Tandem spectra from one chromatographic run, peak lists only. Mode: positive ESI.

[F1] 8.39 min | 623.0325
623.0303	914
558.0140	324
541.0058	91
540.0023	999
477.9852	430
475.9911	240
457.9769	76
455.9824	295
415.9664	111
413.9696	137
393.9610	254
373.9542	62
351.9509	70
333.9400	52
331.9422	154
290.9148	70
289.9288	57
274.9187	44

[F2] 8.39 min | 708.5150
688.4884	28
665.4610	45
664.4587	252
663.4519	508
609.4011	72
608.3936	377
607.3903	723
553.3359	94
552.3308	264
551.3265	999
523.4619	26
497.2698	41
496.2665	253
495.2614	780
440.1971	31
439.2009	122
313.2599	86
299.2449	123

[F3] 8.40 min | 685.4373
685.4375	999

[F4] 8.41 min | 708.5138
665.4646	71
664.4604	315
663.4556	542
609.3975	89
608.3941	400
607.3911	981
553.3376	54
552.3321	383
551.3262	886
537.5003	39
497.2700	98
496.2652	288
495.2624	999
440.2085	44
439.2016	188
314.2612	28
313.2634	79
299.2424	92

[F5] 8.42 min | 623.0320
623.0314	980
559.0197	49
558.0142	341
541.0079	77
540.0034	999
477.9849	359
475.9912	243
457.9789	84
455.9810	212
415.9680	133
413.9704	128
393.9626	260
373.9541	57
351.9492	104
331.9412	136
289.9305	79
287.9359	50
125.9628	69

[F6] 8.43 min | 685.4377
685.4375	999

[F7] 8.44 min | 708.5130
665.4739	98
664.4580	351
663.4567	533
609.3967	93
608.3952	425
607.3909	999
553.3324	142
552.3309	400
551.3268	935
497.2635	58
496.2652	264
495.2631	872
440.2020	44
439.1982	193
383.1303	25
313.2581	69
299.2461	106
226.9355	42

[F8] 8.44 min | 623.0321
623.0317	877
558.0143	336
541.0074	114
540.0027	999
477.9848	330
475.9886	195
457.9778	51
455.9823	153
415.9658	144
413.9721	140
395.9570	70
393.9630	204
353.9444	56
351.9544	57
333.9356	46
331.9435	72
311.9343	60
287.9336	47

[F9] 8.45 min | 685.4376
685.4374	999

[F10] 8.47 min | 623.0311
623.0312	999
558.0169	276
541.0097	81
540.0036	985
477.9834	381
475.9900	212
457.9756	57
455.9807	127
415.9648	126
413.9707	96
395.9592	51
393.9626	215
373.9550	51
351.9505	56
331.9434	113
329.9458	50
289.9286	59
269.9215	51

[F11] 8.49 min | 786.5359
784.1426	43
664.4589	121
663.4539	241
608.3919	164
607.3903	348
553.3338	52
552.3322	133
551.3273	422
497.2636	46
496.2614	87
495.2616	336
439.1990	63
184.0507	105
125.0593	139
124.0572	999
123.0604	37
122.0662	251
105.0368	142

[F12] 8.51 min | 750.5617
685.4371	264
665.4594	132
664.4568	349
663.4539	826
609.3994	132
608.3914	413
607.3902	999
553.3379	99
552.3317	344
551.3261	926
496.2629	292
495.2635	734
439.1973	84
437.1995	335
423.1827	303
198.9548	110
89.0815	64
88.0763	527

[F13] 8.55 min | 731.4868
731.4868	551
688.4487	240
687.4429	999
686.4401	306
559.4799	61
558.4822	118
434.2290	143
433.2259	744
420.2119	135
419.2092	615
415.2163	104
405.1926	63
401.1971	161
353.2562	66
313.2642	212
300.2465	66
299.2517	176
194.9808	372

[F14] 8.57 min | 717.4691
717.4681	816
551.3153	37
524.4669	50
523.4750	95
495.2562	50
493.2506	58
475.2385	57
433.2364	30
420.2162	155
419.2113	999
402.2057	90
401.1980	356
300.2503	104
299.2463	417
196.9846	32
195.9825	38
194.9820	899
176.9693	84

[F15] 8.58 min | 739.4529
739.4531	999
475.2346	49
441.1921	44
437.1896	51
424.1882	252
423.1800	855
409.1488	36
226.9330	77
216.9669	89
198.9538	306

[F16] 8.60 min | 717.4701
717.4692	703
700.4683	49
699.4672	66
649.5784	53
545.4634	74
523.4706	122
493.2529	62
421.2213	65
420.2168	202
419.2093	999
402.2057	74
401.1960	209
339.2373	107
299.2448	426
194.9806	868
176.9679	60
142.9131	46
95.0520	59

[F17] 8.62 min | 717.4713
717.4680	650
699.4535	70
545.4584	37
524.4664	64
523.4684	192
493.2530	67
421.2203	86
420.2113	136
419.2123	999
402.2031	54
401.1994	149
300.2455	132
299.2455	437
243.9244	34
194.9820	952
176.9687	49
137.1049	39
120.9365	49

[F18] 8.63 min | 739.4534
739.4520	999
736.4925	34
497.2222	62
424.1873	153
423.1826	835
287.1795	73
226.9373	52
216.9684	75
198.9531	283
175.0110	38
90.9399	34

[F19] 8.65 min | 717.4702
717.4726	644
649.5775	58
524.4769	96
523.4647	187
493.2486	46
467.1886	43
433.2285	48
421.2157	52
420.2116	190
419.2095	951
402.2010	43
401.1975	273
300.2484	191
299.2463	415
226.9341	55
194.9817	999
176.9693	60
158.9365	65

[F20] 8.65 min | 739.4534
739.4514	999
497.2271	57
441.1936	45
424.1881	266
423.1811	826
287.1830	34
226.9337	107
216.9611	63
198.9548	390
158.9385	85

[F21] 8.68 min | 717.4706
717.4678	614
700.4523	48
699.4612	56
545.4526	65
524.4724	65
523.4673	94
475.2425	39
420.2107	153
419.2100	720
402.2025	78
401.2003	165
300.2505	49
299.2449	420
226.9348	47
194.9815	999
176.9693	87
142.9129	70
90.9416	73

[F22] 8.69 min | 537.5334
311.2849	38
300.2992	31
299.2912	141
284.2715	27
283.2683	214
282.2650	999
281.2814	124
256.2476	36
226.9343	26
158.9378	52

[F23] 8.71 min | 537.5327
363.7828	29
311.2772	79
300.2878	23
299.2917	230
284.2754	72
283.2695	206
282.2643	999
281.2820	159
256.2512	56
226.9315	39
162.9719	33
158.9392	105
90.9401	52

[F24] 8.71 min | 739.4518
739.4537	881
703.4335	103
497.2282	54
475.2413	58
441.1931	45
424.1842	173
423.1825	999
287.1824	52
226.9337	114
216.9635	50
198.9530	387
163.9851	37
158.9391	65

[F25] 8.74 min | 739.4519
739.4531	999
737.4767	46
703.4252	42
437.1899	94
424.1879	133
423.1823	880
226.9330	84
216.9640	50
199.9527	42
198.9527	435
158.9395	162

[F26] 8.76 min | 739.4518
739.4520	999
736.4872	39
703.4291	46
497.2227	51
437.1837	68
424.1822	169
423.1826	978
287.1814	56
226.9313	46
216.9001	55
198.9537	312
90.9420	40

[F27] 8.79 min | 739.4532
739.4485	999
703.4213	80
497.2205	79
475.2465	85
424.1874	113
423.1811	842
287.1846	55
226.9319	168
216.9646	57
198.9521	371
175.0117	43
158.9384	67
90.9402	57

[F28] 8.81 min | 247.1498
189.0923	23
165.0888	105
148.0595	292
125.0605	49
124.0569	999
107.0279	85

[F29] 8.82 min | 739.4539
739.4534	999
736.5023	41
497.2261	72
441.2032	42
424.1854	297
423.1802	883
227.9352	45
226.9312	187
216.9654	74
198.9521	337
176.9708	46
158.9360	100
90.9418	45

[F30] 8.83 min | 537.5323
535.3264	45
535.2715	43
311.2815	108
300.2919	51
299.2936	171
284.2815	31
283.2683	143
282.2638	999
281.2813	140
256.2469	62
226.9326	40
158.9375	79
134.9731	26
90.9423	71

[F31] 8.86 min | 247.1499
165.0888	63
148.0594	246
124.0571	999
107.0273	111
83.0238	39

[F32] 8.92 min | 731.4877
731.4869	999
713.4681	104
688.4375	54
687.4499	210
558.4826	138
447.2417	90
434.2298	219
433.2255	871
420.2166	155
419.2112	807
415.2121	101
314.2667	66
313.2636	267
300.2461	81
299.2450	375
226.9326	237
194.9800	311
158.9391	84

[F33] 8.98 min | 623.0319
623.0314	947
558.0152	327
541.0076	141
540.0045	999
477.9871	439
475.9886	205
455.9809	173
415.9664	141
413.9682	133
393.9609	202
373.9547	113
351.9495	105
331.9425	103
289.9314	146
288.9219	61
269.9233	61
226.9318	54
125.9640	64

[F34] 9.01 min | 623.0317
623.0328	999
558.0146	305
541.0018	91
540.0037	988
478.9830	70
477.9853	354
475.9879	262
457.9808	91
455.9817	135
415.9676	129
413.9710	165
393.9645	271
391.9678	58
351.9497	88
333.9408	56
331.9430	154
329.9500	60
289.9318	72

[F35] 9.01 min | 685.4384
685.4351	999
683.6254	37
311.2779	35
283.2515	35
267.1014	33
226.9317	47
205.0252	35
158.9387	52
137.0414	33

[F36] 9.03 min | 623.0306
623.0325	949
558.0134	305
541.0079	105
540.0026	999
477.9840	385
475.9893	224
457.9778	57
455.9820	222
415.9650	138
413.9699	125
395.9597	70
393.9629	178
351.9488	88
333.9421	57
331.9413	79
329.9471	59
289.9303	67
226.9337	61

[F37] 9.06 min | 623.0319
623.0311	908
558.0148	349
541.0060	87
540.0045	999
477.9847	331
475.9904	221
457.9758	67
455.9795	179
415.9654	120
413.9686	165
395.9567	67
393.9614	173
351.9470	75
333.9421	54
331.9411	102
290.9151	55
289.9264	62
269.9207	45

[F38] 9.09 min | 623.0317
623.0311	999
558.0157	290
541.0071	105
540.0045	993
477.9859	344
475.9898	209
457.9791	99
455.9835	237
415.9638	136
413.9685	145
393.9628	195
373.9587	65
353.9435	49
351.9481	74
331.9425	133
329.9453	64
291.9290	63
289.9308	77

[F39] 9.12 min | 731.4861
731.4839	999
558.4802	113
435.2321	80
434.2301	207
433.2255	938
420.2126	144
419.2092	795
415.2153	188
401.1990	249
314.2678	95
313.2639	336
300.2488	76
299.2462	423
226.9331	100
216.9033	54
194.9817	570
176.9691	73
120.9348	84

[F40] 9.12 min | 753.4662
753.4690	999
751.4542	70
735.4623	35
709.3827	30
451.2253	33
439.2054	33
438.2016	115
437.1981	690
425.1879	39
424.1832	179
423.1833	682
226.9330	30
216.9669	36
216.9037	40
198.9558	138
194.9814	40

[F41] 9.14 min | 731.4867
731.4848	999
713.4783	68
558.4835	146
434.2293	193
433.2261	817
420.2125	213
419.2103	830
415.2140	203
401.1987	156
314.2639	84
313.2603	311
300.2495	77
299.2442	414
216.8995	63
207.9771	101
194.9814	388
176.9674	98
90.9416	60

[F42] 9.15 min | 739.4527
739.4528	999
737.4864	24
603.5400	44
497.2190	58
475.2415	59
445.2220	27
425.1873	22
424.1840	125
423.1830	557
226.9326	30
221.9936	44
216.9653	38
216.9036	32
207.9775	57
198.9537	474
163.9825	40
158.9391	29
124.9061	26

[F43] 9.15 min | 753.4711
753.4675	999
751.4533	84
709.3702	36
665.4193	88
510.2515	35
451.2154	65
438.2005	153
437.1969	873
425.1907	43
424.1850	198
423.1828	864
226.9304	52
216.9631	50
216.9010	34
198.9532	77
194.9803	51
158.9372	55

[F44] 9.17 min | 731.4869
731.4858	999
713.4802	67
558.4839	175
550.5137	76
507.2649	64
434.2297	266
433.2267	884
420.2144	163
419.2106	846
416.2222	73
415.2184	151
401.1991	119
313.2617	393
300.2502	94
299.2455	348
207.9783	75
194.9816	428
176.9682	68

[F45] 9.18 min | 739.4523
739.4521	999
603.5344	78
577.5139	30
551.5233	36
537.4980	33
497.2179	72
475.2401	46
441.1914	32
425.1877	30
424.1849	117
423.1808	530
287.1851	48
226.9334	43
216.9655	77
207.9765	69
198.9539	500
194.9799	31
163.9821	30

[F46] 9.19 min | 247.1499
189.0907	28
165.0890	105
148.0605	234
125.0600	48
124.0571	999
107.0273	105
83.0247	29

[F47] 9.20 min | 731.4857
731.4860	974
558.4846	153
550.5150	115
434.2296	249
433.2273	999
420.2139	173
419.2104	856
416.2128	76
415.2144	198
401.2025	143
314.2642	81
313.2619	330
300.2481	78
299.2450	354
207.9785	221
194.9807	450
176.9691	118
120.9361	80

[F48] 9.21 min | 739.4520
739.4520	999
603.5336	58
599.5001	24
551.5225	55
550.5212	24
497.2325	32
475.2431	35
425.1861	31
424.1853	83
423.1827	431
299.2459	36
287.1810	46
226.9340	46
216.9666	71
207.9787	86
199.9560	23
198.9535	425
163.9835	35

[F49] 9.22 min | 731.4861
731.4848	999
713.4739	102
559.4865	66
558.4863	178
550.5200	178
434.2316	206
433.2264	816
420.2116	194
419.2103	707
415.2155	191
401.1963	212
314.2654	82
313.2604	397
300.2504	73
299.2456	405
226.9323	93
207.9781	245
194.9821	400

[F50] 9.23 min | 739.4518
739.4530	999
603.5329	71
551.5186	73
550.5172	38
537.4833	38
523.4736	27
497.2229	71
475.2379	51
424.1828	96
423.1819	462
287.1809	44
226.9332	51
221.9958	49
216.9648	88
207.9790	67
200.9314	29
198.9526	493
163.9830	30

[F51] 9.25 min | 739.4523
739.4526	999
603.5323	58
551.5195	50
497.2208	65
476.2429	34
475.2365	46
424.1849	110
423.1827	404
287.1815	46
226.9341	86
221.9957	31
216.9658	79
207.9787	56
200.9310	27
198.9533	612
163.9832	35
158.9385	32
120.9359	37

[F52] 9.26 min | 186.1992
186.1986	999
162.9683	42
142.1332	105
74.0590	136

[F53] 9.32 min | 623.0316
623.0316	896
558.0146	384
541.0074	107
540.0029	999
477.9843	376
475.9898	249
457.9812	51
455.9821	198
415.9654	161
413.9697	156
393.9623	270
373.9539	51
353.9459	59
351.9479	91
333.9377	56
331.9425	124
289.9292	80
287.9332	49

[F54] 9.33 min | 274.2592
274.2598	999
256.2476	123
254.2328	99
106.0545	55
88.0395	103
70.0253	64

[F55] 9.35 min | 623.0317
623.0319	794
558.0153	294
541.0054	97
540.0038	999
477.9860	383
475.9890	201
457.9789	74
455.9822	201
415.9662	149
413.9685	164
393.9627	220
353.9448	42
351.9510	72
331.9422	124
291.9256	49
290.9160	53
289.9290	71
269.9209	42

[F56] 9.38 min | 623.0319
623.0314	840
558.0153	334
541.0070	110
540.0038	999
477.9848	378
475.9906	227
457.9794	74
455.9823	202
415.9661	125
413.9710	132
393.9638	234
373.9549	43
351.9509	76
331.9428	129
291.9247	50
290.9142	43
289.9290	80
269.9225	49

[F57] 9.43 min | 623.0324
623.0320	715
558.0154	351
541.0059	101
540.0045	999
477.9852	377
475.9896	235
457.9788	67
455.9817	189
415.9661	124
413.9689	143
393.9626	240
353.9446	48
351.9492	85
331.9438	143
291.9236	45
289.9296	80
287.9340	47
269.9221	45

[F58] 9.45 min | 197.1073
169.1089	155
155.9500	144
154.0474	508
151.9144	196
150.9427	855
149.9197	168
142.9264	306
134.9310	178
132.9298	999
130.9331	111
124.0822	181
116.9405	217
114.9172	168
111.9535	117
98.0264	268
72.8993	383
70.9192	184
70.0271	140

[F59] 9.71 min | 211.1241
211.1239	912
183.1261	332
166.0955	150
164.9612	123
155.1281	165
155.0513	118
154.0468	999
138.1005	568
134.9975	117
122.9947	205
114.0603	363
112.9608	121
104.9808	101
98.9696	128
98.0263	587
92.9858	94
86.0613	247
70.0263	462

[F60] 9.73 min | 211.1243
211.1231	542
183.1254	316
164.9577	199
155.1286	177
154.0481	999
153.0400	127
148.9900	124
146.9482	126
138.0998	648
134.9949	110
127.0570	138
122.9932	180
114.0605	358
111.9964	97
98.0262	658
92.9852	102
86.0611	206
70.0264	659

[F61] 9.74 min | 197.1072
197.1068	373
173.9621	182
169.1096	374
155.9471	142
154.0477	999
153.0414	112
150.9415	465
149.9171	120
142.9272	242
141.1112	143
132.9288	603
124.0821	472
100.0422	169
98.0260	303
72.8987	281
72.0417	176
70.9188	161
70.0265	279

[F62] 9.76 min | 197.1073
197.1073	289
195.0910	74
169.1098	266
155.9474	84
154.0477	999
153.0394	142
150.9424	430
142.9257	175
141.1100	182
132.9292	659
124.9904	85
124.0824	522
100.0429	128
98.9402	113
98.0265	443
72.8989	195
72.0422	153
70.0260	500

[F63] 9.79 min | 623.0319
623.0315	857
558.0153	303
541.0059	85
540.0035	999
477.9850	387
475.9900	211
457.9784	72
455.9819	187
415.9651	140
413.9697	144
393.9629	233
353.9460	47
351.9500	94
331.9433	128
290.9131	49
289.9284	64
287.9337	49
269.9224	47

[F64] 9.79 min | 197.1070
197.1072	731
169.1089	244
155.9485	133
154.0477	999
153.0395	218
150.9421	318
142.9265	225
141.1113	228
132.9296	523
124.9902	198
124.0818	487
114.9179	120
111.9960	195
100.0423	169
98.0260	677
72.8997	114
72.0418	217
70.0265	377

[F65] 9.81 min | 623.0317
623.0316	832
558.0150	325
541.0065	104
540.0039	999
477.9851	360
475.9893	214
457.9782	75
455.9828	212
415.9656	140
413.9693	149
393.9628	247
353.9462	48
351.9500	101
331.9432	141
290.9138	45
289.9296	81
287.9344	45
269.9219	45

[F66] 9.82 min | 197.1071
197.1059	409
169.1089	450
155.9489	103
154.0477	999
153.0386	180
150.9415	299
142.9251	157
141.1094	203
136.9917	106
132.9297	470
124.0820	576
114.9161	135
100.0416	127
98.9421	109
98.0260	423
72.8992	129
72.0427	175
70.0260	547

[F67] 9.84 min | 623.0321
623.0314	874
558.0146	322
541.0061	102
540.0037	999
477.9851	403
475.9895	219
457.9788	57
455.9815	209
415.9660	143
413.9698	164
393.9627	264
353.9451	51
351.9496	105
331.9427	116
291.9253	52
289.9301	78
287.9346	52
269.9208	56

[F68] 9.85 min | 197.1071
197.1057	382
169.1086	272
155.0492	116
154.0479	999
153.0394	165
150.9430	262
142.9274	136
141.1120	114
136.9899	99
132.9298	347
124.9892	83
124.0827	442
106.9764	98
100.0421	124
98.0262	432
72.8994	105
72.0422	175
70.0267	392

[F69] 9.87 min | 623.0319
623.0311	804
558.0151	310
541.0059	89
540.0036	999
477.9843	386
475.9898	220
457.9783	62
455.9823	199
415.9657	134
413.9696	136
393.9624	225
351.9497	81
331.9429	125
329.9469	47
290.9136	44
289.9303	69
287.9339	47
269.9215	45

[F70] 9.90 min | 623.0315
623.0312	801
558.0141	315
541.0059	89
540.0037	999
477.9852	390
475.9886	235
457.9777	84
455.9817	192
415.9662	152
413.9697	148
393.9624	235
351.9511	98
331.9427	126
329.9478	45
291.9269	47
290.9130	52
289.9297	73
269.9204	48

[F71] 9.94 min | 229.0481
209.0410	295
173.0160	309
161.0126	339
155.0047	248
153.0090	225
149.0139	180
143.0006	159
136.9902	636
134.9945	999
132.9806	214
124.9890	865
122.9930	484
118.9783	236
116.9828	327
106.9762	445
104.9807	376
98.9680	210
98.9417	150

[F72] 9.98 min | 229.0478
209.0399	455
181.0753	150
173.0147	286
161.0137	234
155.0050	327
153.0112	84
148.9856	117
143.0000	170
136.9905	637
134.9946	999
132.9780	166
130.9731	86
124.9896	534
122.9937	468
116.9826	567
106.9759	319
104.9800	260
98.9420	135

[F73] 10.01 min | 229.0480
209.0389	455
181.0729	86
173.0150	203
161.0136	224
155.0029	244
153.0079	152
149.0130	113
148.9853	92
146.9945	88
136.9907	497
134.9948	999
132.9774	136
128.9839	83
124.9889	680
122.9931	488
116.9818	348
106.9750	245
104.9794	302

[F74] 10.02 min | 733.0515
645.0145	129
644.0104	999
641.0084	21
623.0293	64
622.0300	496
602.0254	34
397.0200	26
386.0128	44
377.0086	219
166.9975	32
148.9850	108
130.9736	207
115.0058	113

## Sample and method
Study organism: Skin microbe isolates
Mass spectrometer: impact HD
Setting: human skin isolate
Extract: SPE HLB, 100% MeOH elution
Material: culture extract of skin isolate
Medium: TSB
Dataset: Human Skin Microbiome Isolates
Keywords: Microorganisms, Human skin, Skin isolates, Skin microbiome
